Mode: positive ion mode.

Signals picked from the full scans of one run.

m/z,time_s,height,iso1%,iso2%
559.482,1055,1.1e2,-,-
421.348,1055,9.1e1,-,-
391.293,1055,7.9e1,-,-
516.442,1055,7.3e1,-,-
405.312,1055,6.4e1,-,-
788.604,1055,5.1e1,-,-
786.628,1055,4.9e1,-,-
794.683,1055,3.8e1,-,-
558.471,1055,1.1e2,-,-
464.419,1055,9.3e1,-,-
541.449,1055,8.6e1,-,-
423.349,1055,7.7e1,-,-
498.498,1055,5.7e1,-,-
789.611,1055,5.4e1,-,-
383.334,1055,5.4e1,-,-
724.657,1055,5.0e1,-,-
182.191,1055,4.6e1,-,-
737.568,1055,4.3e1,-,-
519.458,1056,1.0e2,-,-
561.508,1056,9.9e1,-,-
525.407,1056,6.2e1,-,-
145.990,1056,5.4e1,-,-
470.377,1056,5.0e1,-,-
541.555,1056,4.2e1,-,-
619.448,1056,6.6e1,-,-
102.091,1056,6.4e1,-,-
322.291,1056,4.3e1,-,-
217.105,1057,1.1e2,-,-
626.559,1057,1.0e2,-,-
533.368,1057,1.0e2,-,-
1000.298,1057,3.1e1,-,-
313.235,1057,1.1e2,-,-
443.336,1057,1.1e2,-,-
639.544,1057,9.2e1,-,-
669.567,1057,7.7e1,-,-
577.398,1057,7.4e1,-,-
446.330,1057,7.2e1,-,-
359.239,1057,5.5e1,-,-
338.339,1057,4.3e1,-,-
625.656,1057,3.9e1,-,-
482.835,1057,3.8e1,-,-
512.505,1058,7.2e1,-,-
630.586,1058,9.8e1,-,-
637.556,1058,9.4e1,-,-
502.424,1058,6.9e1,-,-
229.139,1058,5.8e1,-,-
385.290,1058,5.6e1,-,-
755.627,1058,4.3e1,-,-
625.537,1059,1.1e2,-,-
544.466,1059,8.6e1,-,-
703.562,1059,7.8e1,-,-
756.647,1059,6.1e1,-,-
619.438,1059,5.9e1,-,-
740.651,1059,5.6e1,-,-
505.321,1059,5.4e1,-,-
761.596,1059,4.9e1,-,-
491.422,1059,1.1e2,-,-
539.519,1059,9.5e1,-,-
399.312,1059,7.7e1,-,-
402.294,1059,5.9e1,-,-
486.391,1059,5.7e1,-,-
792.254,1060,9.8e1,64,-
697.596,1060,7.7e1,-,-
781.194,1060,7.4e1,-,-
391.294,1060,7.2e1,-,-
395.340,1060,6.6e1,-,-
526.538,1060,6.3e1,-,-
744.594,1060,6.1e1,-,-
514.427,1060,5.7e1,-,-
456.438,1060,4.4e1,-,-
775.238,1060,4.2e1,-,-
523.863,1060,3.7e1,-,-
461.286,1060,3.2e1,-,-
478.428,1060,1.1e2,-,-
663.482,1060,8.7e1,-,-
512.513,1060,6.8e1,-,-
652.659,1060,6.6e1,-,-
751.531,1060,6.3e1,-,-
774.246,1060,5.6e1,-,-
381.322,1060,5.2e1,-,-
584.491,1061,1.2e2,-,-
489.339,1061,1.1e2,-,-
499.404,1061,1.1e2,-,-
461.381,1061,1.1e2,-,-
429.321,1061,1.0e2,-,-
516.434,1061,8.7e1,-,-
617.560,1061,8.5e1,-,-
422.365,1061,7.5e1,-,-
448.377,1061,7.3e1,-,-
692.682,1061,6.9e1,-,-
539.425,1061,6.9e1,-,-
754.638,1061,6.0e1,-,-
354.290,1061,4.3e1,-,-
472.360,1061,3.8e1,-,-
568.570,1061,1.1e2,-,-
518.455,1061,1.0e2,-,-
613.522,1061,1.0e2,-,-
530.451,1061,1.0e2,-,-
467.421,1061,9.7e1,-,-
525.508,1061,8.9e1,-,-
408.357,1061,8.7e1,-,-
450.392,1061,8.7e1,-,-
526.526,1061,8.0e1,-,-
688.670,1061,7.7e1,-,-
716.562,1061,7.2e1,-,-
649.641,1061,6.4e1,-,-
368.303,1061,6.4e1,-,-
777.571,1061,5.2e1,-,-
546.481,1062,1.2e2,-,-
589.533,1062,1.2e2,-,-
660.626,1062,1.1e2,-,-
425.377,1062,9.0e1,-,-
638.650,1062,8.0e1,-,-
723.603,1062,5.6e1,-,-
291.252,1062,5.2e1,-,-
570.603,1062,3.8e1,-,-
642.561,1062,1.2e2,-,-
501.408,1062,1.1e2,-,-
575.520,1062,1.1e2,-,-
509.474,1062,1.1e2,-,-
565.543,1062,1.1e2,-,-
480.442,1062,1.0e2,-,-
654.582,1062,9.7e1,-,-
676.670,1062,9.5e1,-,-
658.623,1062,7.6e1,-,-
436.386,1062,6.8e1,-,-
688.526,1062,6.1e1,-,-
788.632,1062,5.1e1,-,-
381.326,1062,5.1e1,-,-
367.313,1062,4.9e1,-,-
583.610,1062,3.8e1,-,-
636.637,1063,1.2e2,-,-
626.545,1063,1.0e2,-,-
595.596,1063,7.9e1,-,-
394.337,1063,7.3e1,-,-
460.356,1063,6.0e1,-,-
651.644,1063,5.5e1,-,-
338.344,1063,5.1e1,-,-
701.234,1063,4.1e1,-,-
631.557,1063,1.2e2,-,-
489.414,1063,1.0e2,-,-
525.500,1063,9.8e1,-,-
380.329,1063,9.2e1,-,-
630.498,1063,8.2e1,-,-
644.494,1063,7.2e1,-,-
754.650,1063,6.0e1,-,-
725.624,1063,4.8e1,-,-
427.390,1063,4.4e1,-,-
406.337,1063,3.8e1,-,-
373.238,1063,3.2e1,-,-
452.405,1064,1.2e2,-,-
587.522,1064,1.1e2,-,-
547.400,1064,9.9e1,-,-
544.473,1064,9.6e1,-,-
555.459,1064,8.8e1,-,-
431.331,1064,8.7e1,46,-
685.587,1064,8.2e1,-,-
462.395,1064,7.0e1,-,-
686.200,1064,6.0e1,-,-
706.701,1064,5.8e1,-,-
789.605,1064,3.8e1,-,-
918.724,1064,3.2e1,-,-
583.477,1064,1.1e2,-,-
712.624,1064,1.0e2,-,-
439.392,1064,9.1e1,-,-
659.530,1064,8.8e1,-,-
690.670,1064,7.7e1,-,-
488.398,1064,7.4e1,-,-
731.578,1064,6.6e1,-,-
471.367,1064,6.3e1,-,-
434.367,1064,6.0e1,-,-
229.143,1064,5.1e1,-,-
598.623,1064,4.5e1,-,-
426.396,1064,4.4e1,-,-
665.678,1064,4.4e1,-,-
793.577,1064,4.4e1,-,-
597.506,1065,1.2e2,-,-
612.534,1065,1.1e2,-,-
558.492,1065,1.1e2,-,-
650.650,1065,1.0e2,-,-
581.576,1065,8.8e1,-,-
746.571,1065,8.5e1,-,-
669.568,1065,8.4e1,-,-
568.471,1065,8.1e1,-,-
621.608,1065,7.5e1,-,-
500.406,1065,6.9e1,-,-
705.512,1065,6.7e1,-,-
215.125,1065,6.5e1,-,-
696.612,1065,6.5e1,-,-
723.475,1065,4.9e1,-,-
611.631,1065,4.5e1,-,-
676.557,1065,4.2e1,-,-
624.203,1065,4.2e1,-,-
509.467,1065,1.2e2,-,-
447.361,1065,1.2e2,-,-
582.586,1065,1.1e2,-,-
660.636,1065,1.0e2,-,-
504.442,1065,1.0e2,-,-
490.418,1065,9.8e1,-,-
644.604,1065,9.5e1,-,-
